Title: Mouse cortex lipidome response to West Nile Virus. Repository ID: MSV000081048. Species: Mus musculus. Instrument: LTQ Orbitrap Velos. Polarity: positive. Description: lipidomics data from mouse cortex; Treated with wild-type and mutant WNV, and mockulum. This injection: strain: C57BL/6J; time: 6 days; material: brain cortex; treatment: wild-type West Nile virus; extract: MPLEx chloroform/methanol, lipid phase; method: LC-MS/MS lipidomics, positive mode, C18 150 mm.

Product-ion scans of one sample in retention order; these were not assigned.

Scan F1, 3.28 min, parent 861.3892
VERY STRONG:
676.5427; 843.4769; 774.6617; 801.2593
STRONG:
763.7567; 831.0181; 832.1134; 675.4895; 593.1803; 729.4529; 829.5826; 715.7769; 778.6931; 793.5242; 592.3086; 654.4741
MEDIUM:
487.1687; 817.4788

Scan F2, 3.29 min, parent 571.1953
VERY STRONG:
176.0402
STRONG:
160.0340; 177.0443
MEDIUM:
161.0179; 202.9908; 161.0377; 167.0321; 104.9918; 400.2533; 221.1085; 128.9529; 328.3653; 165.0399; 192.1145; 452.7259; 134.0181; 460.1197; 327.7214

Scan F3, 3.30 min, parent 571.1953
VERY STRONG:
488.9923
STRONG:
407.0138
MEDIUM:
423.0254; 553.2525; 510.9971; 554.3395; 488.0158; 406.0158; 527.1445; 325.1008
WEAK:
539.3885; 473.0667; 487.2909; 489.7542; 483.3423; 439.1207; 424.1241

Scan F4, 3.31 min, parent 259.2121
VERY STRONG:
177.0443; 229.0949; 176.0403
STRONG:
228.0862; 94.9297
MEDIUM:
134.0182; 162.9416; 185.1645; 227.1010; 171.9428; 186.9648; 156.9904; 195.0236; 111.0236; 110.9652; 175.1100; 151.1140; 95.9203

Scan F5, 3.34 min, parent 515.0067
VERY STRONG:
186.9949
STRONG:
268.9980; 104.9922

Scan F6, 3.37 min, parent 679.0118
VERY STRONG:
515.0164
STRONG:
635.0079; 597.0599; 661.5841; 603.0073
MEDIUM:
616.8896; 590.9095; 654.0826; 508.4023; 580.3389; 547.4109; 646.3176; 567.0448; 628.3408; 641.0862; 568.0319; 632.9448; 490.8220

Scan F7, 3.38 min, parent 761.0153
VERY STRONG:
717.0020; 506.2345
STRONG:
715.7219; 283.0461; 742.5353; 711.5305; 505.0580; 729.7100; 342.0830; 504.1359; 282.1141; 589.3518; 622.4636; 688.9185; 744.8542; 449.2677
MEDIUM:
432.0930; 743.8751

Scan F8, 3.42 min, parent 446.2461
VERY STRONG:
446.2483
STRONG:
289.1183
MEDIUM:
141.0940; 429.0952; 431.1271; 307.2206; 221.1577
WEAK:
430.1723; 402.7856; 222.1375; 300.8570; 85.0655; 425.0264; 403.8462; 149.1268; 387.0515; 414.9874; 223.0536

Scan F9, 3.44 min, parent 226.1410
VERY STRONG:
209.0374
MEDIUM:
194.1126; 208.1748

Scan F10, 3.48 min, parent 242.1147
VERY STRONG:
224.2204; 225.1405
MEDIUM:
206.1969; 200.8385; 166.0221; 197.1603; 207.0605; 110.0631; 184.1961; 214.1687; 118.0977; 211.0101; 196.1208; 164.0982; 181.9357
WEAK:
125.0966; 126.0938; 97.1054

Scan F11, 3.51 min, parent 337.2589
VERY STRONG:
136.0615; 337.2589
MEDIUM:
320.8716
WEAK:
243.8403; 229.9107

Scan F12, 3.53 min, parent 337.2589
VERY STRONG:
319.1271
STRONG:
319.9048
MEDIUM:
320.8940; 136.0083; 309.2320; 292.1806; 264.9646; 169.1575; 191.1803; 295.1149; 232.1665; 146.9636
WEAK:
291.1287; 202.1034; 186.0656; 304.9787; 198.0864; 249.1404

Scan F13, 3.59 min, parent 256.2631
VERY STRONG:
238.0895
STRONG:
239.1968
MEDIUM:
228.1214; 193.1038; 192.0312; 196.1649; 102.1412; 200.0069; 219.2510; 158.1643
WEAK:
183.1294; 194.9154; 143.0659; 191.0198; 152.8959; 202.9840; 173.1899; 184.7988

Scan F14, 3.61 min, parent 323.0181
VERY STRONG:
305.2666; 210.8387
MEDIUM:
294.1445; 306.1689; 225.0035; 212.9483; 209.0152; 295.0383; 142.8901; 193.0412; 207.0212; 232.2050; 223.2780; 155.0920; 278.9054; 179.1416; 263.1281; 99.0255

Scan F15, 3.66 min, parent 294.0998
VERY STRONG:
136.0616
STRONG:
294.0998
WEAK:
113.0405; 159.0455; 277.2154

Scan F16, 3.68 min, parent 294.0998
VERY STRONG:
277.1282; 135.9627
STRONG:
276.1207
MEDIUM:
170.1281; 259.0375; 137.1655; 238.1927
WEAK:
258.2374; 188.1577; 212.8411; 235.0939; 249.0933; 246.2635; 208.0999; 210.0478; 121.0927; 236.0749; 241.0523

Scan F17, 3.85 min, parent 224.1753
VERY STRONG:
224.1756
MEDIUM:
207.1491

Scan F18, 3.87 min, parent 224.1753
VERY STRONG:
207.1149
MEDIUM:
196.1358; 179.1277; 206.0270; 180.0846; 207.8740; 192.0383
WEAK:
155.9447; 178.1687; 164.0721

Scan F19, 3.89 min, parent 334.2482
VERY STRONG:
316.1511; 317.1585
STRONG:
289.2975; 302.1028
MEDIUM:
271.1216; 172.1456; 198.2451; 307.0558; 292.1569; 215.0838; 137.1656; 202.1935; 274.2486; 298.1547; 270.1145; 194.0939; 249.0333; 203.9364

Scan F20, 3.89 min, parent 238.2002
VERY STRONG:
221.1277; 220.0882; 207.0568; 221.1648
STRONG:
179.0619; 125.0150
MEDIUM:
128.1067; 152.0258; 220.1323; 193.1320; 220.1558

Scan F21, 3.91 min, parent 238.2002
VERY STRONG:
193.0697
STRONG:
220.0085; 221.1649
MEDIUM:
207.1031; 155.9525
WEAK:
151.9216; 210.1439

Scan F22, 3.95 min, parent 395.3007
VERY STRONG:
377.2538
MEDIUM:
363.2560; 378.2395; 368.3319; 359.9525
WEAK:
350.2327; 318.9781; 224.1835; 348.3227; 351.2735

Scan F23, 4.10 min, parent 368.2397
VERY STRONG:
350.2059
MEDIUM:
351.2227; 336.2616; 349.4280; 323.2300; 322.1588; 333.2363; 224.1493; 308.2189; 305.1218
WEAK:
332.1737; 210.1112; 264.1125; 310.1837; 223.1511; 254.0854; 250.1653; 294.1470

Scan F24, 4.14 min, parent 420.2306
VERY STRONG:
402.1906; 249.0523; 250.0759
MEDIUM:
384.2226; 388.2090; 403.2222; 263.0879; 357.1579; 276.1201; 171.0474; 375.2755; 376.4546; 245.1017; 294.1609; 127.0747
WEAK:
362.3302; 275.1317; 335.0693

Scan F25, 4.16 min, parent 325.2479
VERY STRONG:
290.1736; 308.1791
STRONG:
307.1954
MEDIUM:
272.1475; 273.1544; 255.1153; 291.1531
WEAK:
262.1523

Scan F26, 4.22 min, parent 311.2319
VERY STRONG:
293.1667
STRONG:
294.1489; 276.1294
MEDIUM:
259.1125; 258.1276; 277.0807; 233.0649; 215.1557; 248.1932; 250.1866
WEAK:
241.1378

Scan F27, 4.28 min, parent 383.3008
VERY STRONG:
325.2481; 297.1505
STRONG:
186.1484; 290.2082; 248.0947; 170.1186; 365.3220; 273.1837; 272.2009; 154.1227; 365.2191; 247.2423; 308.2199; 175.1117; 370.1573
MEDIUM:
283.1349; 104.1133; 310.1709

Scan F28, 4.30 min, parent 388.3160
VERY STRONG:
138.1276; 352.2459
STRONG:
209.0540; 232.0912; 226.0795
MEDIUM:
308.3087; 181.0605; 233.8372; 181.8116; 189.0863; 202.1130; 270.7334

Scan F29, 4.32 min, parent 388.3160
VERY STRONG:
330.2248
STRONG:
312.2673
MEDIUM:
370.2063; 371.2427; 343.0759; 352.2769; 325.1953
WEAK:
356.3880

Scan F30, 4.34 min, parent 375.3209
VERY STRONG:
172.0937; 294.1996
STRONG:
312.2032
MEDIUM:
212.1844; 357.3145; 330.2598; 257.1692; 307.1770; 305.2514; 216.1638; 256.1196; 217.1291
WEAK:
321.1736; 358.2607; 276.2689

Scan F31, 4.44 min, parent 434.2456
VERY STRONG:
434.2482; 416.1856
MEDIUM:
263.0486; 398.1928; 322.9378
WEAK:
417.2364; 245.1288; 321.9083; 249.0742

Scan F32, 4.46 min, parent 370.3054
VERY STRONG:
328.0811
STRONG:
239.1206
MEDIUM:
327.0755; 252.1716; 221.1116; 121.1008; 159.0377; 273.0229; 241.9460; 250.7959; 268.1678; 246.1595; 194.9756; 220.2358

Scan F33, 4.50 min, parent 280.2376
VERY STRONG:
280.2369
STRONG:
263.1514
MEDIUM:
245.2204; 262.2380; 235.0247; 226.2188
WEAK:
236.0501; 183.0701; 140.0809; 263.7854; 123.0669; 100.0993

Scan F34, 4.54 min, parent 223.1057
VERY STRONG:
205.0841
STRONG:
163.1040; 177.1299; 178.9030
MEDIUM:
207.0057; 165.1034; 180.1216; 137.1749; 195.0216; 110.9340; 147.0009; 206.0312; 187.1054; 135.1765; 158.9892
WEAK:
119.0049; 189.0316; 132.9904

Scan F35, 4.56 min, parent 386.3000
VERY STRONG:
368.1411; 350.2551
STRONG:
328.2205; 369.1696
MEDIUM:
323.3177; 310.2545; 296.0206; 292.2329; 305.2435; 341.1687; 242.1364; 327.3177; 212.1772; 298.1919; 342.1081
WEAK:
264.1399; 297.0201; 333.2679

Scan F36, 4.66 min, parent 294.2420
VERY STRONG:
277.1402
STRONG:
276.1611
MEDIUM:
259.1578; 170.0400; 241.1205
WEAK:
184.0690; 224.1532; 182.0670

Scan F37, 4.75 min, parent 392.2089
VERY STRONG:
375.2022
MEDIUM:
234.0871; 233.0836; 337.0233
WEAK:
376.1864; 205.0605; 171.1490

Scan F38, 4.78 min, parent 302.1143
VERY STRONG:
139.1346; 161.8823; 228.0084; 124.9773; 115.9301

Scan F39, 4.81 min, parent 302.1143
VERY STRONG:
257.1770; 285.2013; 284.3447
STRONG:
204.0973
MEDIUM:
239.1911; 241.1088; 274.0538; 141.0307; 196.0965; 229.2466; 159.1585; 209.9224; 241.9962; 270.1789; 184.9879; 84.9842; 299.1391; 146.0983

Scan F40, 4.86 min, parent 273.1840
VERY STRONG:
255.2092
STRONG:
189.1325; 237.1586; 193.1360; 161.1102
MEDIUM:
245.2490; 256.2377; 231.1678; 159.1453; 199.0451; 213.1765; 150.9774; 133.1170; 109.1007; 217.0486
WEAK:
117.0995; 270.2009; 200.1948

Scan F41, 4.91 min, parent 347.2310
VERY STRONG:
329.2194
STRONG:
311.2375; 293.1739
MEDIUM:
269.1222; 283.1945; 275.0003; 173.1205; 330.0896; 305.2259; 199.0966; 194.1327; 187.1776; 294.2332; 135.0669; 178.8056; 267.2178; 251.1534; 147.1123

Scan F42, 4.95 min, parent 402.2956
VERY STRONG:
241.1797; 163.1479; 384.3287; 128.9538; 366.2266; 385.1699
STRONG:
155.1422; 196.1828; 167.9964; 126.9656; 170.9932; 121.9950; 91.0562

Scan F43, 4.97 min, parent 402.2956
VERY STRONG:
357.1829; 339.1491
STRONG:
384.2747; 344.1696
MEDIUM:
385.2180; 185.0352; 402.2958; 366.2768; 321.2433; 325.2700; 343.0941; 292.1936; 356.1991; 319.1246; 365.4511; 274.2260; 374.2328; 329.1842

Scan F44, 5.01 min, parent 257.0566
VERY STRONG:
159.0262
MEDIUM:
240.1297; 239.0735; 238.0126; 131.0773
WEAK:
225.0633

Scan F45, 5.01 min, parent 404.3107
VERY STRONG:
386.1994
STRONG:
247.0994; 233.0836
MEDIUM:
206.0725; 369.1726; 386.2784; 321.1355; 137.0456; 259.2038; 368.2402; 218.0743
WEAK:
222.0683; 221.1121; 175.1468; 387.1898; 185.1279; 204.0585; 304.1090

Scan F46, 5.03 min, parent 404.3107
VERY STRONG:
386.1710; 276.1391; 185.0632
STRONG:
359.0918; 341.2125; 247.0765; 294.2027
MEDIUM:
323.1340; 228.0453; 387.1543; 346.3041; 199.1797
WEAK:
172.1008; 233.0618; 259.1989

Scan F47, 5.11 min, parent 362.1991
VERY STRONG:
279.0828; 345.1213
MEDIUM:
206.1143; 209.1708; 157.1520; 159.1365
WEAK:
170.1119; 223.2328; 328.2224

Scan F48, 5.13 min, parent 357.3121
VERY STRONG:
340.2474; 294.3009
STRONG:
339.2181; 245.1783
MEDIUM:
325.2820; 276.1525; 227.1612; 312.2336; 306.9153; 239.0432; 115.0762; 322.2550; 247.2489; 132.9622; 170.1831; 321.3630; 238.2751; 304.2751

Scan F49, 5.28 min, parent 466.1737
VERY STRONG:
393.0854
STRONG:
448.3586; 225.0963
MEDIUM:
447.3651; 128.9525; 337.0245; 334.2357; 448.1204; 250.1422; 193.1226; 237.9842; 254.8261; 208.0319; 291.2387; 231.2403

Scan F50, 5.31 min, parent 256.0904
VERY STRONG:
225.0220; 238.1288
MEDIUM:
239.2088; 237.1733; 224.0553; 111.0406; 179.0583; 226.1352; 207.0613; 220.1057

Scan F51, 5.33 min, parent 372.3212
VERY STRONG:
354.2619; 327.1539
STRONG:
356.1262; 260.2024; 309.1269; 355.1668
MEDIUM:
242.1461; 307.3072; 296.2244; 291.2088; 268.1479; 254.0700; 147.1053; 340.2588; 326.2499; 259.1898; 314.3315; 129.1122

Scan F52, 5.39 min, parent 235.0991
VERY STRONG:
206.0012; 217.1955
STRONG:
151.9520; 218.1406
MEDIUM:
207.1366; 140.0133; 189.1928; 170.1394; 208.0560; 199.0392; 173.1862; 125.0619; 175.1725; 177.0389; 147.1735; 137.0618
WEAK:
135.0252; 204.1858

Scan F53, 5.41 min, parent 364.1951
VERY STRONG:
347.1383; 281.0442
STRONG:
346.1623
MEDIUM:
301.2203; 319.1549; 208.0913; 280.3084; 159.1515; 157.0955; 249.0986
WEAK:
248.0573; 223.1814; 279.1859; 278.1758

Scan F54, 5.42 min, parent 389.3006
VERY STRONG:
344.2197; 371.1996
STRONG:
326.2214; 308.2885; 172.0711; 236.1499; 372.2879
MEDIUM:
233.0710; 170.1018; 353.2046; 226.0833; 354.2209; 155.0462; 218.1119; 165.1416; 294.2472; 291.2287; 290.1929

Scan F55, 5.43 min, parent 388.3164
VERY STRONG:
371.1526; 371.1853; 233.0833
STRONG:
350.2281; 171.1490
MEDIUM:
216.0974; 154.1237; 372.1696; 370.2007; 206.0709; 302.0995; 320.1491; 259.2060; 354.1609; 311.8295; 104.8841; 260.9127; 237.1535

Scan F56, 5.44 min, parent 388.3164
VERY STRONG:
371.2181; 370.2243
STRONG:
343.0172; 325.1085; 233.1022; 350.2521
MEDIUM:
356.1704; 352.1618; 259.1566; 314.3458; 353.0524; 346.3815; 360.2538; 328.0722; 216.0625; 330.1082; 307.1669; 253.1231

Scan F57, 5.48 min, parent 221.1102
VERY STRONG:
203.2200
STRONG:
185.1924; 175.1465; 165.0238
MEDIUM:
177.1069; 149.1756; 143.0356; 140.1696; 144.8914; 117.0476; 90.0241
WEAK:
186.0276

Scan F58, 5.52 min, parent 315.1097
VERY STRONG:
297.1531; 243.1614
STRONG:
172.1243
MEDIUM:
171.1372; 143.1462; 298.2068; 173.1305; 225.1421; 142.1112; 279.1182; 187.1042; 129.1613; 270.3134; 240.9192; 186.1059; 283.0872; 261.1384; 213.1255

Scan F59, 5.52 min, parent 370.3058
VERY STRONG:
328.0805; 353.2481
STRONG:
194.1145; 128.9527; 335.2412
MEDIUM:
268.1525; 296.1828; 318.2113; 334.2398; 282.1664; 352.2279; 248.1652; 345.9835; 343.0917; 255.0135

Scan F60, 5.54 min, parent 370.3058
VERY STRONG:
353.2459
STRONG:
352.3044; 325.1844; 307.2751; 294.3099
MEDIUM:
312.2526; 334.2098; 338.2935; 324.3267; 328.0811; 284.9753; 249.2178; 211.1179; 224.2561; 282.1425; 238.1051; 194.0680; 296.1800

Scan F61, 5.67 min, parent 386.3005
VERY STRONG:
350.2529; 368.3146; 369.2906
STRONG:
341.2072; 348.2456
MEDIUM:
294.3430; 354.2979; 310.3148; 326.1859; 340.3322; 353.3060; 323.0146; 247.1922; 228.7766; 303.2173; 358.2094; 254.0500; 181.1046

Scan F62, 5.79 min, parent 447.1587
VERY STRONG:
429.2405; 430.2748
MEDIUM:
411.1992; 289.0624; 412.2884; 428.3672; 141.1171; 349.3106; 415.2309; 263.1410; 431.1184; 359.2310; 307.0212; 414.3105
WEAK:
291.3267; 336.1480; 249.0934; 363.2982

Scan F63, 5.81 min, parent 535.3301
VERY STRONG:
224.0831
STRONG:
207.0568
MEDIUM:
226.0803; 209.0526; 334.2349; 210.1104; 213.1394; 501.3210; 179.0632; 500.3360; 517.3718
WEAK:
125.0151; 336.2510; 109.9790

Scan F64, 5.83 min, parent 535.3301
VERY STRONG:
224.0002
STRONG:
294.1783; 312.1831
MEDIUM:
517.3489; 225.9960; 292.1216; 310.1037; 518.3883; 206.9583
WEAK:
503.4315; 276.2477; 477.3525; 224.9836; 334.2516

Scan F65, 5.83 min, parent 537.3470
VERY STRONG:
300.0620; 416.0361; 282.0508; 299.0611; 281.0506; 149.0446; 226.0800
STRONG:
224.0831; 537.3430; 207.0568
MEDIUM:
209.0549; 415.0371; 472.3878; 150.0435; 221.0848; 360.0294; 350.2801; 167.0543

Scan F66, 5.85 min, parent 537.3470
VERY STRONG:
223.9678
STRONG:
296.1578; 520.2561; 225.9921
MEDIUM:
519.5386; 504.0737; 294.1529; 312.2448; 206.9249; 314.2513; 282.0198
WEAK:
280.9219; 278.2070; 224.9936; 209.0179

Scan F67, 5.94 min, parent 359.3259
VERY STRONG:
342.2496; 341.1636
STRONG:
205.9550; 145.0336
MEDIUM:
210.1313; 292.1897; 294.3079; 283.1427; 150.1586; 275.2469; 324.2296; 189.1188; 200.1603; 312.2066; 152.1175; 313.7750; 153.0556; 209.0307

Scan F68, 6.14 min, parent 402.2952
VERY STRONG:
385.2183; 357.2247
STRONG:
384.3256
MEDIUM:
339.0996; 346.2036; 233.0350; 248.1817; 321.1985; 234.0926; 194.1636; 370.2935; 171.1159; 135.0079; 243.1139; 360.1835; 228.0354; 236.2340; 232.1656

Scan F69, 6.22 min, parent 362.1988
VERY STRONG:
279.0321; 345.1245
MEDIUM:
345.7486; 206.1011; 140.0950
WEAK:
343.3950; 344.2633; 223.2489; 318.1611; 157.1160

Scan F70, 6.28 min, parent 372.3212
VERY STRONG:
334.2345; 221.1100
STRONG:
111.0448; 355.1529; 220.0870
MEDIUM:
170.0620; 354.1332; 122.8485; 219.8515

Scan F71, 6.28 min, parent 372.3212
VERY STRONG:
296.1583
STRONG:
356.0193; 309.2146; 334.2014; 327.1432; 355.1675; 354.2031; 260.1931
MEDIUM:
314.3138; 336.2680; 259.1989; 147.0442; 313.6664; 242.1734; 241.1904; 326.1609; 254.2184; 293.1729

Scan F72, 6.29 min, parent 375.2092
VERY STRONG:
375.2087
MEDIUM:
221.0811; 358.2746; 357.2544
WEAK:
310.3395; 292.2621; 210.1553; 311.2583; 293.2488; 330.3859; 278.3134; 185.2396; 340.2747; 356.3428; 343.1491; 198.2185; 226.1371; 202.1270

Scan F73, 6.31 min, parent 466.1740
VERY STRONG:
449.1629
STRONG:
448.5257
MEDIUM:
447.3506
WEAK:
381.1729; 408.0554; 449.8230; 430.3100

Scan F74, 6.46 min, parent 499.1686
VERY STRONG:
262.0775; 260.0803
MEDIUM:
277.2161; 170.1181; 440.4903; 428.2874; 374.1500; 152.0463
